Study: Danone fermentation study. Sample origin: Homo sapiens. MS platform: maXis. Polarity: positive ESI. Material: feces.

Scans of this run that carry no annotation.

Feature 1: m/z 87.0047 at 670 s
77.9987 10
82.9977 12
87.0036 100

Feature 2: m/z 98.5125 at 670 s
74.9498 4
77.9999 21
79.0012 5
87.0044 100
88.0060 12
88.0514 5
88.9519 4
90.9477 24
95.0107 11
96.0095 95
97.0106 36

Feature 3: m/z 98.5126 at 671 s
74.9501 4
76.9807 7
77.9995 3
78.9989 8
82.9977 5
87.0045 100
87.0804 4
87.9654 3
88.0048 4
90.9276 4
90.9476 19
91.0238 6
95.0135 5
96.0095 65
97.0104 15

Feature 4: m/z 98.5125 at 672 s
74.9524 3
77.9984 6
82.9902 4
86.0046 5
86.9425 4
87.0047 100
87.0851 6
88.9273 3
88.9970 6
90.9474 12
96.0094 94
97.0095 27

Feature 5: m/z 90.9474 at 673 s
79.0000 9
87.0038 100
88.0054 72
88.0278 14
90.9479 60

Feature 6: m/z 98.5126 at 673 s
78.0001 11
78.9990 7
86.0061 4
87.0053 84
88.0045 13
89.0015 6
89.9654 8
90.9520 7
96.0094 100
96.0919 7

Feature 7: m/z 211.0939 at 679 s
105.0321 39
105.1069 13
107.0312 12
123.1044 5
130.0854 13
131.9759 7
132.9631 5
142.9568 10
142.9871 7
149.0596 100
153.1236 11
154.0440 7
154.9767 7
163.8784 9
164.9865 6
168.9202 9
170.9135 10
175.9179 6
181.8811 5
181.9654 15
184.9295 6
186.9293 8
186.9556 7
188.9219 39
192.9380 6
193.9087 5
193.9255 9

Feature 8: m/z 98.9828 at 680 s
77.9988 4
80.9421 4
80.9761 5
87.0033 37
87.0218 7
90.9454 14
96.0094 58
96.9835 3
98.9834 100

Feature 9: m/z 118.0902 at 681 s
76.9340 51
94.9446 100

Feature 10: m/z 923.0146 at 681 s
175.9852 9
185.9470 6
229.9205 6
245.9301 6
247.9293 17
256.9713 4
328.9736 5
331.9730 4
337.9394 4
342.9297 4
344.9444 6
360.9294 4
362.9245 5
433.9454 11
449.9530 4
451.9516 11
474.9476 4
543.9491 4
563.9655 5
565.9617 20
566.9558 5
655.9735 8
675.9772 4
677.9798 30
678.9446 4
789.9869 57
790.9980 7
923.0176 100

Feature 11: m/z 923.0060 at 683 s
175.9893 5
185.9494 4
212.9105 4
245.9356 10
246.9237 4
247.9327 19
248.9152 4
249.9287 6
265.9421 4
317.9400 4
318.9203 5
319.9255 5
320.9286 5
321.9271 9
340.9320 4
341.9347 5
413.9443 4
451.9521 10
453.9436 5
545.9542 8
565.9657 18
675.9761 6
677.9769 33
678.9680 8
713.2824 4
789.9892 62
790.9896 6
923.0186 100

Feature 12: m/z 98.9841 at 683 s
87.0042 51
87.0586 7
90.9471 6
95.9706 8
96.0103 32
96.1019 5
97.0080 12
98.9839 100

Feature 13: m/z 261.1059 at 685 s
102.9712 6
105.0322 6
154.9410 6
165.9571 6
172.9578 7
173.0115 10
183.0952 6
183.1372 7
188.0187 6
195.9231 6
195.9553 6
207.1371 6
207.8246 6
212.9356 10
221.9200 6
222.0097 12
227.9163 7
236.9772 7
259.1260 5
261.1088 100

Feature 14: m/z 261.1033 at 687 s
143.1107 47
150.9732 36
165.0901 100
226.9047 44
227.1239 56
237.1139 49
240.9247 47
243.1539 47
256.8976 69
259.0664 76

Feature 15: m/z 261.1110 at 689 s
143.1091 8
163.9100 7
177.9475 6
196.9178 5
204.0449 5
207.1338 4
214.8769 6
220.9365 5
221.9658 8
232.9924 5
233.1904 4
234.0217 5
235.7671 4
245.9290 7
247.9690 4
261.1097 100

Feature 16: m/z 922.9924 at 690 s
212.9152 15
236.9557 8
238.9530 9
245.9348 11
246.9206 16
247.9316 35
248.9134 10
250.9116 22
256.9654 12
299.9317 17
317.9386 10
319.9344 17
321.9281 35
337.9468 13
431.9433 16
433.9475 10
451.9577 9
453.9381 15
545.9564 13
563.9632 11
565.9578 35
655.9727 10
657.9728 14
675.9730 10
677.9745 91
678.9928 19
789.9913 100
808.0049 12

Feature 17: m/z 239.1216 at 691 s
100.0879 6
105.0337 11
106.0371 6
129.9813 8
162.9573 7
163.0763 100
164.0814 10
170.9193 6
171.9188 5
178.9052 8
178.9456 12
179.1045 5
180.9367 8
181.0777 12
188.9222 19
188.9860 6
192.9218 4
193.9273 10
196.9908 7
206.9419 7
211.9351 5
212.9832 6
215.9386 5
233.9218 12

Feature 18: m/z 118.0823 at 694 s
77.9321 100

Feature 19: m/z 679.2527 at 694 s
186.0466 7
199.0572 8
234.0864 7
314.9968 7
320.9496 8
337.1066 46
338.0554 8
338.0924 12
342.8304 5
365.0736 5
365.1361 100
366.1432 18
367.1211 7
391.0593 6
398.6765 6
438.3153 6
510.7278 9
519.1930 8
522.8983 6
578.8125 7
581.9737 5
618.9559 6
636.5316 7
645.7878 5
654.4974 5
660.6158 5

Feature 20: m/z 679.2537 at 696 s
163.0712 7
199.9657 5
337.1045 41
338.1033 7
365.1389 100
366.1386 7
366.1668 7
367.1348 12
392.8128 4
397.9434 6
398.9783 5
404.7778 4
418.8429 4
434.0708 7
509.7934 6
513.0619 4
529.4272 6
541.6499 5
543.4865 5
578.8929 4
588.2321 5
612.7277 6
634.2770 6
635.4534 4

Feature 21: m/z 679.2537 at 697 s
240.9791 4
316.7917 4
337.1025 20
338.1100 6
339.0309 4
358.8295 4
365.0965 6
365.1360 100
366.1373 15
405.9115 5
406.1685 4
413.0487 5
450.5509 5
495.6511 5
504.1339 5
538.6724 3
548.7538 9
552.7286 4
630.6501 5
652.6960 4

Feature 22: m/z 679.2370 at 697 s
80.9467 5
95.0467 6
148.9990 8
163.0712 5
164.0793 6
285.0639 5
314.3468 9
325.7701 6
337.1057 81
338.0742 5
365.0578 6
365.1360 100
366.1361 23
367.1491 9
381.1171 7
398.7853 6
420.4471 5
428.8509 5
452.4830 7
456.5102 6
469.8181 5
565.7725 6
578.7510 7
582.6650 5
596.7668 6
615.7238 6
623.6957 6
642.8773 5

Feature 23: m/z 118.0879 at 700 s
94.9442 3
112.9738 6
113.9625 5
118.0860 100

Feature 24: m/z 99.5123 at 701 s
78.0015 47
80.9748 38
86.9744 25
87.0048 73
88.0053 28
95.9911 29
96.0079 100
97.0090 70

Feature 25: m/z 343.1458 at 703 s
95.0468 3
105.0329 23
106.0355 3
149.0604 4
163.0468 3
163.0745 100
164.0777 17
164.9266 4
205.1956 3
246.8659 3
249.8540 3
284.0340 4
284.8640 4
316.0436 2
318.8524 3
341.2559 6

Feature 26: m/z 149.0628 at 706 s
77.0414 4
97.0050 2
105.0344 14
106.0347 2
118.9439 1
130.9685 1
135.1034 2
140.9450 2
149.0601 100

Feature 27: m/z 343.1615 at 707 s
105.0328 12
106.0327 7
116.9638 4
149.0716 4
162.8013 3
163.0754 100
163.1640 5
164.0822 20
178.9944 3
182.9772 3
220.9178 3
241.8623 5
265.0217 3
275.0311 5
288.8915 5
292.9117 6
297.0621 4
300.8452 3
303.0351 6
304.3690 4
316.0550 3
316.9997 3
318.8986 3
326.2065 3
328.3770 3
331.2061 3
338.8822 3
341.2645 3

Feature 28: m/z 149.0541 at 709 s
78.9959 11
104.0268 12
105.0329 100
135.1045 25

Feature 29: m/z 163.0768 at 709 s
84.9600 11
91.0549 4
105.0329 25
113.9639 4
117.0558 5
117.9792 6
121.0216 4
136.9937 7
139.9839 4
143.9576 5
147.9787 6
154.9883 4
163.0757 100

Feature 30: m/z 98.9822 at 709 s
87.0050 53
90.9449 5
96.0103 14
98.9829 100

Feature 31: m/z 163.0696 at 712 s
95.0527 13
101.0013 9
101.0939 11
105.0327 73
117.9823 7
131.0460 9
139.0507 8
139.9849 9
151.0410 5
163.0735 100

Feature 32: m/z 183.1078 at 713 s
74.9540 4
90.9499 5
97.9688 35
98.9743 8
113.9634 42
114.0068 7
115.9787 4
116.9790 3
117.9775 7
118.9461 4
131.9184 3
131.9756 19
133.9170 5
133.9775 7
140.9502 3
141.9595 94
142.9566 8
151.0502 4
155.9689 3
159.0408 5
159.9677 100
160.9743 4
162.0058 3
166.0955 4
176.9680 4
177.9804 27
179.9838 4

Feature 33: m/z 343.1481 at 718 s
95.0497 7
105.0345 19
111.1176 3
132.1009 3
149.0590 5
163.0748 100
164.0800 15
173.0462 6
230.8441 4
245.1508 3
245.8610 4
262.0195 4
267.9768 5
277.9151 3
280.8720 5
285.0584 9
302.8459 4
303.0903 5
324.9806 4
328.7660 6
329.1718 3
333.0833 3
336.8519 3

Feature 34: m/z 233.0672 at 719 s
77.0380 23
105.0334 42
185.9185 31
201.9251 24
205.0240 30
210.9593 32
214.9192 23
215.0207 100
218.0713 73
228.9635 32

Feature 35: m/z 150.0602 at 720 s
80.9452 15
95.0505 17
105.0330 100
106.0363 26
126.9931 13
134.0940 23
135.1039 38
150.0630 72

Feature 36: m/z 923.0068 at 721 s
175.9844 4
229.9247 6
245.9350 4
247.9300 15
248.9255 4
250.9120 4
258.9646 3
291.9397 4
299.9305 7
317.9344 7
319.9380 4
321.9275 9
341.9336 9
370.9763 4
379.0402 4
397.9973 4
433.9488 7
453.9509 8
545.9587 4
565.9626 17
657.9665 5
675.9855 4
677.9769 30
678.9857 6
789.9903 61
790.9901 8
808.0052 5
923.0126 100

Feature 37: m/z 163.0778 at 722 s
105.0350 41
119.9748 4
134.9844 5
137.0292 6
140.0370 5
143.9569 5
144.9956 8
148.1173 6
154.0081 10
161.0161 13
163.0752 100

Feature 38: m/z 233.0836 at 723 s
81.0681 26
105.0310 100
114.9275 20
144.9936 31
163.0725 27
178.9859 22
179.0048 23
182.0534 38
189.9323 31
192.9809 21
209.0676 43
211.9408 23

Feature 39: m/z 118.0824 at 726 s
76.9331 12
94.9406 5
99.9490 6
100.1115 6
118.0864 100

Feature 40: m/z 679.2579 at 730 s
186.0762 3
186.8899 3
204.0681 3
287.0945 4
334.1089 5
337.1061 69
338.1137 8
354.8761 4
365.1350 100
365.1892 5
366.1406 16
405.0019 4
411.4133 15
440.9383 3
456.9316 3
457.9787 5
487.0045 3
496.8020 4
568.7505 3
574.6782 5
579.2554 6
600.0780 4
613.3527 4
630.8295 3
636.9066 4
638.9042 4
645.5809 4
677.2469 5

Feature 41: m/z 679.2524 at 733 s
230.9958 7
233.0769 7
281.8401 8
333.0618 9
336.9521 7
337.1084 78
338.1095 31
364.2749 8
365.0442 8
365.1372 100
366.1399 27
410.8128 11
428.8962 9
433.1008 7
460.6968 5
464.2787 5
492.9064 8
509.7088 6
586.6901 6
588.8384 10
607.2021 8
621.1240 8
636.6921 9
660.5586 6
670.8073 5

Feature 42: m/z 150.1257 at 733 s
97.0197 6
105.0334 65
106.0382 8
122.0190 6
124.1043 5
130.9876 7
134.0977 5
135.1034 8
140.9491 4
150.1270 100

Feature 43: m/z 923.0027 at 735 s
227.9228 6
229.9232 9
246.9182 5
247.9350 18
249.9341 4
250.9121 14
299.9306 4
319.9382 8
321.9289 12
413.9345 4
431.9532 4
433.9513 5
451.9545 5
453.9549 9
454.9317 8
523.9486 4
543.9589 5
545.9695 7
563.9600 4
565.9622 16
657.9656 4
675.9669 8
677.9715 39
678.9660 10
769.9876 5
789.9924 56
790.9727 4
923.0134 100

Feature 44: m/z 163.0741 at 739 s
86.9335 7
105.0328 26
116.9718 3
117.0518 3
117.9795 3
118.9653 5
140.0237 4
141.9470 4
144.9920 4
151.0679 6
153.0146 5
163.0759 100

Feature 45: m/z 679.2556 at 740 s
140.0702 3
214.1046 4
267.8708 4
337.0335 4
337.1067 57
338.0698 4
338.1053 7
339.0950 3
357.9731 4
365.1346 100
365.4338 3
366.0873 3
366.1387 32
367.1533 5
373.8016 3
530.8265 3
549.4885 4
555.1888 3
577.5683 3
585.1962 4
586.6500 3
588.8001 3
595.9700 3
599.9542 4
613.7689 3
621.6957 3
630.5969 4
635.0231 4

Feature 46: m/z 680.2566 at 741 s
105.0326 5
261.1150 3
268.0027 5
277.0176 4
337.0486 12
337.1018 64
338.1155 6
339.1184 6
340.1118 4
355.1949 3
357.1611 5
365.1316 100
366.1408 17
366.3871 4
367.1493 8
368.1231 6
368.2363 4
368.7037 4
396.8253 5
418.0861 3
420.7878 4
443.8763 4
464.9418 4
470.8352 5
567.3759 5
574.7148 5
580.8403 3
600.7293 4

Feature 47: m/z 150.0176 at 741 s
84.9601 7
105.0336 100
106.0382 14
120.0753 7
135.1046 7
140.0332 8
147.0430 17
150.0150 16

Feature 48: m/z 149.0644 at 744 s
77.0370 5
83.0159 13
95.0472 13
105.0320 100
106.0381 16
112.8998 9
121.9677 8
122.0215 9
122.1004 8
123.9870 11
130.0737 6
135.1046 25
138.0303 8
144.9784 9

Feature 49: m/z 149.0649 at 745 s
95.0506 11
102.0131 7
105.0323 100
107.9491 4
122.0203 6
131.9545 6
135.1081 10

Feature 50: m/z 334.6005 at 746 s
105.0315 8
106.0385 10
149.0592 100
150.0615 57
151.0596 6
164.0737 6
165.9843 5
197.0101 6
248.8790 6
248.9284 5
250.0679 5
253.9792 7
256.9207 6
284.9149 5
289.9894 9
306.8738 7
312.9984 6
313.0174 6
315.2396 6
321.9581 9

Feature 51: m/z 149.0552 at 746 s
89.0611 4
95.0473 6
97.0300 9
105.0326 100
108.9581 5
122.0163 7
128.0186 8
140.8275 5
